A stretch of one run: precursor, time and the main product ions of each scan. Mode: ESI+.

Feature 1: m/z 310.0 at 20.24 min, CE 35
m/z (Th)	Abundance
114.0	0.028
174.9	0.014
176.8	0.020
201.9	0.038
204.0	0.060
208.0	0.018
209.0	0.022
210.9	0.014
225.0	0.012
239.9	0.018
241.9	0.010
243.9	0.150
244.9	0.027
245.9	0.326
246.9	0.041
263.9	0.012
265.0	0.024
267.8	0.342
281.9	0.869
292.1	0.067
293.1	0.013
309.9	1.000

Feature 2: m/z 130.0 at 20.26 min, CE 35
m/z (Th)	Abundance
83.8	0.235
101.9	0.007
112.0	0.008
113.0	0.002
129.8	1.000

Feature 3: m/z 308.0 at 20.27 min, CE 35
m/z (Th)	Abundance
174.9	0.026
179.9	0.011
201.8	0.120
208.0	0.030
209.0	0.053
222.9	0.011
237.8	0.011
243.9	0.400
244.9	0.059
263.0	0.010
265.8	0.406
266.9	0.018
272.8	0.029
278.0	0.010
279.9	0.859
281.0	0.018
290.1	0.073
291.0	0.036
307.9	1.000

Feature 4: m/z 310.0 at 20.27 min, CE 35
m/z (Th)	Abundance
113.9	0.033
176.9	0.011
180.0	0.016
201.9	0.052
203.9	0.064
208.1	0.029
209.0	0.018
210.0	0.014
211.0	0.019
240.0	0.019
242.0	0.011
244.0	0.165
245.0	0.031
245.9	0.349
246.9	0.061
265.1	0.013
267.9	0.364
269.0	0.012
273.9	0.014
281.9	0.917
292.0	0.071
309.9	1.000

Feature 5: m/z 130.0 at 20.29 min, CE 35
m/z (Th)	Abundance
83.8	0.232
101.9	0.010
111.9	0.012
129.8	1.000

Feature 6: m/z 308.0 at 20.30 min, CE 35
m/z (Th)	Abundance
174.9	0.017
179.2	0.010
179.9	0.013
201.9	0.117
208.0	0.036
209.0	0.023
209.9	0.009
215.9	0.012
223.0	0.012
237.8	0.009
243.9	0.460
245.0	0.057
262.1	0.012
262.9	0.019
265.8	0.350
266.9	0.018
272.8	0.013
279.9	0.838
280.9	0.009
290.1	0.061
291.0	0.021
307.9	1.000

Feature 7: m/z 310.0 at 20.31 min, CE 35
m/z (Th)	Abundance
114.0	0.020
175.0	0.010
176.8	0.015
202.0	0.034
203.9	0.087
208.0	0.030
209.0	0.028
210.0	0.014
211.0	0.019
224.8	0.011
239.9	0.009
244.0	0.133
245.9	0.309
247.0	0.039
265.2	0.021
267.8	0.357
269.0	0.019
281.8	0.783
282.8	0.013
292.0	0.054
293.0	0.018
309.9	1.000

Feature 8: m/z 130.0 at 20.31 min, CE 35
m/z (Th)	Abundance
83.8	0.223
101.9	0.006
109.9	0.007
111.9	0.008
129.8	1.000

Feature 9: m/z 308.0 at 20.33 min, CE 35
m/z (Th)	Abundance
174.9	0.025
179.9	0.012
201.9	0.152
208.0	0.049
209.0	0.036
222.9	0.009
243.9	0.414
245.0	0.070
248.1	0.009
262.5	0.013
263.2	0.012
265.8	0.375
267.0	0.022
272.1	0.028
272.9	0.008
279.4	0.039
280.0	0.750
281.0	0.025
290.0	0.065
290.9	0.022
307.9	1.000

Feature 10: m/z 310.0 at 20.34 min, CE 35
m/z (Th)	Abundance
114.0	0.030
201.9	0.036
203.8	0.072
208.1	0.023
209.1	0.043
210.1	0.012
210.9	0.011
222.0	0.011
224.7	0.014
243.9	0.147
245.3	0.052
246.0	0.310
247.1	0.041
252.1	0.012
265.1	0.023
267.8	0.362
268.9	0.012
281.9	0.857
292.0	0.045
293.0	0.011
300.9	0.010
309.9	1.000

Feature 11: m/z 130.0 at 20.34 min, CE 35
m/z (Th)	Abundance
73.9	0.003
83.8	0.243
111.9	0.009
113.0	0.003
129.8	1.000

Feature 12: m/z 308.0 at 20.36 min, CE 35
m/z (Th)	Abundance
174.8	0.018
178.9	0.012
180.1	0.014
201.9	0.129
207.9	0.037
209.0	0.039
243.9	0.453
245.0	0.059
249.1	0.009
262.9	0.011
265.8	0.362
280.0	0.832
280.9	0.022
290.1	0.080
291.0	0.019
307.9	1.000

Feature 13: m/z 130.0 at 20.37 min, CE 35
m/z (Th)	Abundance
83.8	0.243
111.9	0.009
129.8	1.000

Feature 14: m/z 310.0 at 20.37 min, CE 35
m/z (Th)	Abundance
114.0	0.026
174.9	0.014
176.8	0.012
202.0	0.032
203.9	0.081
207.9	0.017
209.0	0.020
210.0	0.013
211.0	0.014
224.8	0.013
240.1	0.013
244.0	0.154
244.9	0.023
245.9	0.254
246.9	0.060
252.0	0.012
264.2	0.019
265.1	0.020
267.8	0.356
281.9	0.835
292.1	0.063
309.8	1.000

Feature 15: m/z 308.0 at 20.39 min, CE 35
m/z (Th)	Abundance
174.9	0.020
179.0	0.009
180.0	0.014
202.0	0.104
207.9	0.027
209.0	0.037
237.9	0.011
243.9	0.407
244.9	0.055
262.1	0.011
263.1	0.015
265.8	0.310
266.9	0.015
272.0	0.010
279.9	0.745
281.0	0.020
289.4	0.010
290.1	0.064
291.1	0.027
307.9	1.000

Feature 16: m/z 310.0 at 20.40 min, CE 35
m/z (Th)	Abundance
113.8	0.048
177.0	0.021
201.9	0.046
203.8	0.083
207.9	0.023
209.0	0.030
210.9	0.011
239.7	0.023
244.0	0.154
245.9	0.281
246.9	0.040
265.0	0.017
267.9	0.350
269.0	0.010
273.3	0.012
274.1	0.015
281.9	0.844
282.9	0.011
292.0	0.037
293.0	0.011
301.0	0.009
309.9	1.000

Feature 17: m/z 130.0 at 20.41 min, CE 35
m/z (Th)	Abundance
83.8	0.248
101.9	0.009
111.9	0.010
129.8	1.000

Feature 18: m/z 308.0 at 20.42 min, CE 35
m/z (Th)	Abundance
174.7	0.040
179.0	0.016
201.9	0.100
208.1	0.022
209.0	0.037
215.8	0.009
222.8	0.015
238.1	0.017
239.8	0.012
243.9	0.451
244.9	0.061
245.9	0.011
263.0	0.012
265.8	0.357
266.9	0.015
272.1	0.010
272.9	0.010
280.0	0.784
281.0	0.030
290.1	0.075
291.0	0.011
307.9	1.000

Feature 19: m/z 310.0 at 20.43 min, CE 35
m/z (Th)	Abundance
113.9	0.040
175.0	0.012
176.9	0.017
179.9	0.014
202.0	0.027
203.9	0.071
207.9	0.025
209.0	0.025
210.0	0.021
211.1	0.017
241.9	0.016
243.9	0.135
244.9	0.029
246.0	0.306
247.1	0.030
264.0	0.010
265.2	0.022
267.9	0.314
268.9	0.011
281.9	0.781
291.9	0.054
309.9	1.000

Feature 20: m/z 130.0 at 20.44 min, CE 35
m/z (Th)	Abundance
83.8	0.255
101.9	0.009
111.9	0.008
129.9	1.000

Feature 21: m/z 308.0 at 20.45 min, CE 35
m/z (Th)	Abundance
164.2	0.008
174.8	0.014
179.2	0.014
180.0	0.008
201.9	0.116
208.0	0.029
209.0	0.026
216.0	0.011
222.5	0.010
244.0	0.458
245.0	0.053
262.9	0.013
265.9	0.347
266.9	0.017
273.1	0.008
279.9	0.794
281.0	0.027
290.0	0.061
290.9	0.036
307.9	1.000

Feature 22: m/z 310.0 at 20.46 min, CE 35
m/z (Th)	Abundance
113.9	0.045
176.9	0.015
201.9	0.020
203.8	0.104
207.9	0.022
209.0	0.013
210.0	0.017
211.1	0.011
224.8	0.012
239.9	0.009
243.9	0.139
245.2	0.021
245.9	0.275
247.0	0.057
252.2	0.017
267.8	0.336
281.8	0.851
283.1	0.015
292.1	0.040
293.2	0.014
309.9	1.000

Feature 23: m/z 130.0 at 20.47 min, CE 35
m/z (Th)	Abundance
83.8	0.252
102.0	0.010
110.0	0.005
129.8	1.000

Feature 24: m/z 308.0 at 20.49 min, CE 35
m/z (Th)	Abundance
174.9	0.010
180.0	0.018
201.8	0.131
207.9	0.035
209.0	0.030
209.9	0.008
215.9	0.009
222.9	0.008
226.2	0.008
238.1	0.015
243.9	0.462
245.0	0.069
263.2	0.010
265.9	0.308
267.0	0.010
271.8	0.010
272.9	0.012
280.0	0.800
280.9	0.023
290.0	0.062
290.9	0.021
307.9	1.000

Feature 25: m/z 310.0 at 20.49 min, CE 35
m/z (Th)	Abundance
113.9	0.024
176.9	0.020
201.9	0.043
203.8	0.087
208.0	0.013
209.1	0.017
211.0	0.010
224.9	0.011
239.9	0.010
243.9	0.170
244.9	0.011
245.9	0.274
247.0	0.022
265.1	0.015
267.8	0.312
269.0	0.011
274.2	0.013
281.9	0.832
291.5	0.012
292.1	0.042
293.0	0.013
309.9	1.000

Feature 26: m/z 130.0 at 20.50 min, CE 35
m/z (Th)	Abundance
83.8	0.239
102.0	0.007
111.9	0.008
129.8	1.000

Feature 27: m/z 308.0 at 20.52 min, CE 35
m/z (Th)	Abundance
174.8	0.023
201.9	0.104
208.0	0.028
209.0	0.034
222.8	0.016
243.9	0.486
244.9	0.081
263.0	0.012
265.8	0.380
271.9	0.010
272.8	0.014
279.9	0.930
281.0	0.028
289.9	0.069
291.0	0.019
308.0	1.000

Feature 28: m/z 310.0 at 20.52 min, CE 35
m/z (Th)	Abundance
113.9	0.030
174.9	0.011
177.0	0.021
180.0	0.009
201.9	0.046
203.9	0.085
208.0	0.023
209.0	0.029
210.9	0.018
242.1	0.013
243.9	0.178
244.9	0.019
245.9	0.316
247.0	0.046
264.1	0.016
267.8	0.324
269.0	0.014
281.9	0.822
292.1	0.052
293.1	0.013
309.9	1.000

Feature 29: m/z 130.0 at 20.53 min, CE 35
m/z (Th)	Abundance
83.8	0.237
101.9	0.007
111.9	0.006
129.9	1.000

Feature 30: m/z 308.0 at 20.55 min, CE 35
m/z (Th)	Abundance
175.0	0.015
179.0	0.011
179.9	0.014
201.9	0.107
208.0	0.022
209.1	0.034
216.0	0.009
243.9	0.418
244.9	0.085
263.0	0.012
265.9	0.367
266.8	0.009
272.3	0.012
272.9	0.010
279.9	0.769
281.1	0.024
289.9	0.072
290.9	0.028
307.9	1.000

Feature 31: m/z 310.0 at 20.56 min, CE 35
m/z (Th)	Abundance
113.9	0.035
174.8	0.015
177.0	0.010
201.9	0.027
203.9	0.083
208.0	0.025
209.1	0.020
210.0	0.011
241.8	0.013
244.0	0.144
245.9	0.273
247.0	0.059
252.0	0.013
265.0	0.017
267.8	0.318
268.9	0.021
274.1	0.009
279.0	0.009
281.9	0.829
291.9	0.074
292.9	0.009
309.9	1.000

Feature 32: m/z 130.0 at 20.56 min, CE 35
m/z (Th)	Abundance
83.8	0.254
102.0	0.007
111.9	0.007
129.8	1.000

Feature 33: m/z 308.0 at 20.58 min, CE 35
m/z (Th)	Abundance
101.0	0.010
122.9	0.009
174.9	0.030
179.9	0.013
201.9	0.120
208.0	0.042
209.0	0.036
216.0	0.016
222.8	0.013
243.9	0.444
245.0	0.073
263.1	0.019
264.1	0.013
265.9	0.303
266.9	0.007
272.4	0.017
279.9	0.710
280.9	0.017
290.0	0.067
290.9	0.025
307.9	1.000

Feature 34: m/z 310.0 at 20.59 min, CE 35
m/z (Th)	Abundance
113.9	0.038
176.8	0.021
201.9	0.038
204.0	0.069
207.9	0.024
209.0	0.023
241.8	0.008
243.9	0.155
244.9	0.016
245.9	0.276
247.0	0.032
264.4	0.012
265.1	0.010
267.8	0.316
268.9	0.017
281.9	0.829
292.0	0.068
292.9	0.011
309.9	1.000

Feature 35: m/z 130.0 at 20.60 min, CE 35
m/z (Th)	Abundance
83.8	0.247
102.0	0.005
111.9	0.010
129.8	1.000

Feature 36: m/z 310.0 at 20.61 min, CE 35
m/z (Th)	Abundance
114.0	0.040
176.9	0.018
180.0	0.012
201.9	0.045
203.3	0.012
203.9	0.065
207.9	0.022
208.9	0.018
211.0	0.018
224.8	0.014
243.9	0.169
244.9	0.022
245.9	0.302
247.0	0.034
265.1	0.020
267.8	0.403
274.2	0.014
281.9	0.910
283.2	0.009
292.1	0.075
309.9	1.000

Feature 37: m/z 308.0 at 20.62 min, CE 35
m/z (Th)	Abundance
164.0	0.015
174.9	0.026
179.1	0.018
179.9	0.012
201.8	0.175
207.9	0.026
208.9	0.036
216.1	0.011
222.9	0.008
237.8	0.012
243.9	0.458
245.0	0.075
262.3	0.010
263.1	0.011
265.8	0.405
266.9	0.011
273.0	0.012
279.9	0.809
281.0	0.024
290.0	0.085
291.0	0.041
307.9	1.000

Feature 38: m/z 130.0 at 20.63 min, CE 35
m/z (Th)	Abundance
83.8	0.238
101.9	0.008
111.9	0.008
129.9	1.000

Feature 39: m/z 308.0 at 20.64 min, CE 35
m/z (Th)	Abundance
174.9	0.012
180.0	0.013
201.8	0.110
208.0	0.050
209.0	0.034
216.0	0.011
243.9	0.456
245.0	0.087
262.9	0.015
265.8	0.341
266.8	0.013
272.8	0.012
279.9	0.840
281.0	0.034
290.0	0.080
290.9	0.016
298.8	0.009
307.9	1.000

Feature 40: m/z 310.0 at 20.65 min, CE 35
m/z (Th)	Abundance
113.9	0.030
176.2	0.010
177.0	0.013
180.0	0.009
202.0	0.031
203.9	0.078
207.9	0.031
208.9	0.026
210.1	0.012
211.0	0.010
244.0	0.163
245.3	0.065
246.0	0.254
247.0	0.052
265.1	0.013
267.8	0.346
269.0	0.018
282.0	0.883
292.1	0.087
309.9	1.000

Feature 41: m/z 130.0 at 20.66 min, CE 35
m/z (Th)	Abundance
83.8	0.244
101.9	0.007
111.9	0.010
129.9	1.000

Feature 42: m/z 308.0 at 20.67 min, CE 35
m/z (Th)	Abundance
175.0	0.030
178.9	0.011
180.0	0.017
201.9	0.120
208.0	0.033
209.1	0.030
237.9	0.013
239.9	0.014
243.9	0.451
244.9	0.080
263.0	0.016
265.8	0.357
266.9	0.009
271.7	0.019
272.9	0.021
279.9	0.849
280.9	0.025
290.2	0.088
291.0	0.011
307.9	1.000

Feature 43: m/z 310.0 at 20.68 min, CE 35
m/z (Th)	Abundance
114.0	0.041
176.9	0.021
180.0	0.012
201.9	0.033
203.4	0.010
204.0	0.085
208.0	0.013
209.1	0.020
211.0	0.016
239.8	0.011
244.0	0.147
245.3	0.034
245.9	0.246
247.0	0.027
251.3	0.015
264.8	0.010
267.8	0.348
274.2	0.012
281.9	0.793
283.0	0.010
292.0	0.055
310.0	1.000

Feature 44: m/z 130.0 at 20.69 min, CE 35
m/z (Th)	Abundance
83.8	0.246
101.9	0.008
111.9	0.008
129.9	1.000

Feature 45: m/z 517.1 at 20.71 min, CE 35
m/z (Th)	Abundance
162.9	0.015
337.1	0.019
499.0	1.000

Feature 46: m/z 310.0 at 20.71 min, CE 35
m/z (Th)	Abundance
114.0	0.036
174.9	0.010
176.8	0.026
201.8	0.039
203.9	0.079
207.8	0.011
209.0	0.024
209.9	0.016
224.7	0.021
239.9	0.013
244.0	0.124
245.9	0.326
247.0	0.038
264.3	0.008
267.9	0.352
269.0	0.012
281.9	0.826
283.0	0.010
292.0	0.049
293.0	0.015
309.9	1.000

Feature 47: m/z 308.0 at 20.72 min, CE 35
m/z (Th)	Abundance
174.9	0.017
179.1	0.007
180.0	0.015
201.9	0.096
208.0	0.033
208.9	0.050
216.0	0.010
237.8	0.010
243.9	0.385
244.9	0.055
262.6	0.017
265.9	0.346
266.9	0.008
273.1	0.013
279.9	0.707
281.0	0.019
290.0	0.045
290.9	0.031
307.9	1.000

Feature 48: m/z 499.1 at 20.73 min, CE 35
m/z (Th)	Abundance
144.8	0.075
162.9	1.000
319.0	0.979
337.0	0.033

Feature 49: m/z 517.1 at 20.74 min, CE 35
m/z (Th)	Abundance
163.0	0.022
337.1	0.018
499.0	1.000

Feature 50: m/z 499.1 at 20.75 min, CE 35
m/z (Th)	Abundance
144.9	0.045
162.9	0.929
319.0	1.000
337.1	0.028

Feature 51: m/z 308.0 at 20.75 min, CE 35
m/z (Th)	Abundance
174.8	0.027
180.0	0.031
201.9	0.096
208.0	0.031
208.9	0.045
222.9	0.012
237.9	0.010
243.9	0.413
245.0	0.053
249.9	0.009
265.8	0.355
267.0	0.019
272.9	0.013
278.2	0.009
279.9	0.818
280.9	0.034
290.1	0.067
291.0	0.015
307.9	1.000

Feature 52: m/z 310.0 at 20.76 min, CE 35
m/z (Th)	Abundance
113.9	0.032
175.0	0.010
176.8	0.018
180.1	0.015
201.9	0.030
203.8	0.092
208.0	0.024
209.0	0.012
210.0	0.021
211.0	0.012
244.0	0.161
245.9	0.315
246.9	0.040
250.3	0.011
264.0	0.019
267.8	0.378
269.0	0.015
281.9	0.956
292.1	0.057
309.9	1.000

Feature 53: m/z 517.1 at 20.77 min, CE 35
m/z (Th)	Abundance
162.9	0.017
336.9	0.019
499.0	1.000

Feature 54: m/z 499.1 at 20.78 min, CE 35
m/z (Th)	Abundance
144.9	0.057
162.9	0.944
319.1	1.000
337.1	0.035

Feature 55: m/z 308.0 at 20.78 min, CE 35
m/z (Th)	Abundance
175.0	0.011
179.3	0.014
180.2	0.010
201.9	0.101
208.0	0.034
209.0	0.044
222.8	0.017
239.9	0.008
243.9	0.436
245.0	0.060
263.2	0.010
265.9	0.299
272.0	0.010
273.0	0.014
279.9	0.805
281.0	0.020
289.9	0.062
290.9	0.038
307.9	1.000

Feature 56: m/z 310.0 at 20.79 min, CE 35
m/z (Th)	Abundance
113.9	0.020
180.0	0.010
201.8	0.026
203.8	0.065
207.9	0.012
209.0	0.026
209.9	0.017
211.0	0.020
224.9	0.013
239.8	0.014
244.0	0.132
245.3	0.034
245.9	0.277
247.0	0.036
264.1	0.016
267.8	0.312
268.9	0.016
281.9	0.770
283.0	0.014
292.1	0.053
292.9	0.009
309.9	1.000

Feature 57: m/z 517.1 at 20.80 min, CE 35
m/z (Th)	Abundance
162.9	0.022
337.0	0.023
499.0	1.000

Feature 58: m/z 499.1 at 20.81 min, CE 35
m/z (Th)	Abundance
144.8	0.059
162.9	1.000
319.0	0.989
336.9	0.027
480.8	0.011

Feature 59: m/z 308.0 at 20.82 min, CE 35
m/z (Th)	Abundance
105.9	0.008
174.9	0.020
180.0	0.016
201.9	0.130
207.9	0.041
209.0	0.033
209.9	0.008
222.7	0.015
237.7	0.015
244.0	0.479
244.9	0.061
265.9	0.355
267.0	0.008
273.0	0.009
279.9	0.806
281.0	0.023
290.1	0.043
291.0	0.027
307.9	1.000

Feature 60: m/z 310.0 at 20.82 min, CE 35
m/z (Th)	Abundance
113.8	0.039
176.9	0.020
179.9	0.018
182.0	0.010
201.9	0.053
203.9	0.068
208.0	0.023
209.0	0.023
211.1	0.009
224.8	0.010
239.7	0.009
244.0	0.135
245.8	0.313
246.9	0.031
264.1	0.012
267.9	0.306
269.0	0.012
281.9	0.793
282.7	0.021
292.0	0.057
293.1	0.013
309.9	1.000

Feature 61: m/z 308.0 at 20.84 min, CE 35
m/z (Th)	Abundance
96.9	0.009
174.9	0.021
178.9	0.008
201.9	0.121
208.1	0.014
209.0	0.028
237.9	0.016
243.9	0.385
245.0	0.071
262.8	0.014
265.8	0.305
266.8	0.010
272.1	0.009
272.8	0.011
279.9	0.774
280.8	0.020
289.4	0.013
290.1	0.070
291.0	0.027
307.9	1.000

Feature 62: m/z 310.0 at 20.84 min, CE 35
m/z (Th)	Abundance
114.0	0.029
201.9	0.033
203.8	0.072
207.9	0.028
209.0	0.031
209.9	0.020
210.9	0.015
239.8	0.011
243.9	0.144
244.9	0.021
246.0	0.274
247.0	0.041
249.8	0.010
265.1	0.012
267.8	0.362
268.8	0.011
281.9	0.855
283.0	0.013
292.0	0.059
293.1	0.011
309.9	1.000

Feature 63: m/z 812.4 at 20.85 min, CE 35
m/z (Th)	Abundance
543.4	0.013
572.4	0.057
590.4	0.046
632.3	0.045
650.5	0.028
680.5	0.027
681.4	0.015
736.8	0.034
737.7	0.092
738.4	0.013
752.4	1.000
789.4	0.017
794.4	0.024
802.8	0.016
803.6	0.018

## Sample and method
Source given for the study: Solanum lycopersicum
Instrument: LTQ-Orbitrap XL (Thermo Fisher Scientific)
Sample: tissue: fruit; dev stage: stage 2 fruit; organism: Solanum lycopersicum; isolate: KTP001
Study: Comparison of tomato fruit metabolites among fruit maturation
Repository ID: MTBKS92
